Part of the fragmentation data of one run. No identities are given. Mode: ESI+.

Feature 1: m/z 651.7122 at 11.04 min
strong (>30%): 226.9531 475.3081 518.3456 525.3397 554.3705 648.4460 648.7792 649.4293

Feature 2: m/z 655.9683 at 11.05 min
strong (>30%): 176.0687 216.9254 226.9589 525.3484 591.3942 652.4557 652.7029 654.4636

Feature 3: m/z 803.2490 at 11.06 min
strong (>30%): 226.9537 342.2227 525.3508 783.8746 800.5616 801.5527

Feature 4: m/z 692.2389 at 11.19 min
strong (>30%): 158.9687 165.1066 226.9570 431.2814 688.4703 688.7212 688.9664 689.2114

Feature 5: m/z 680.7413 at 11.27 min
strong (>30%): 677.4614 677.7162 677.9620 678.2281 678.4840
medium (5-30%): 666.6981 677.2215 678.9501

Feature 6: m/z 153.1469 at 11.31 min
strong (>30%): 96.0848 111.0966 124.0897 125.1102 137.1114

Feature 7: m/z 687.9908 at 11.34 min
strong (>30%): 216.9254 389.2517 402.2603 438.2993 454.9714 569.3768 685.9752 686.4619

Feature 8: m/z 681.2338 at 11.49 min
strong (>30%): 677.7195 677.9528 678.4609 679.4570
medium (5-30%): 216.9250 438.2845 621.4076 677.3047 677.4614

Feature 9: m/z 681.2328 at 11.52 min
strong (>30%): 677.4759 677.7187 678.4549 679.4568
medium (5-30%): 176.0745 216.9264

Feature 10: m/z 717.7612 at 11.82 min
strong (>30%): 226.9524 713.9896 714.2370 714.4963
medium (5-30%): 176.0705 216.9251 714.9870

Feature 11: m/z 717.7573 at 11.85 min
strong (>30%): 226.9537 713.9775 714.2460 714.4819 715.4697

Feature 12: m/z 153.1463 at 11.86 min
strong (>30%): 96.0842 109.0787 111.0938 125.1107 136.1016

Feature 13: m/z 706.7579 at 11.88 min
strong (>30%): 170.0336 226.9528 702.9794 703.2309

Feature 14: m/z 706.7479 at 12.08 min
strong (>30%): 158.9667 216.9254 695.4695 702.9881 703.2368 703.4849 703.7532

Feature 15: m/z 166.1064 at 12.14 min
strong (>30%): 124.0905
medium (5-30%): 83.0651 107.0637 109.0784 123.0955 125.0945 148.0903 164.1217
weak (<5%): 125.0773 136.1040

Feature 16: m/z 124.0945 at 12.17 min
strong (>30%): 122.1001 124.0908
medium (5-30%): 83.0649 105.0488 106.0688 107.0741 108.0808 120.0841 121.0927
weak (<5%): 62.9352 79.0599 80.0528 84.0659 95.0548 109.0802

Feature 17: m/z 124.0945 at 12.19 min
strong (>30%): 83.0652 121.0931 122.1000
medium (5-30%): 79.0596 80.0494 105.0489 106.0701 107.0661 108.0784 110.0885 120.0850
weak (<5%): 84.0683 106.0530 122.0758

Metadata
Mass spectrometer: impact
Method: LC-MS C18 positive ESI, maXis Impact
Run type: blank
Tags: Chagas, fecal, Trypanosoma cruzi
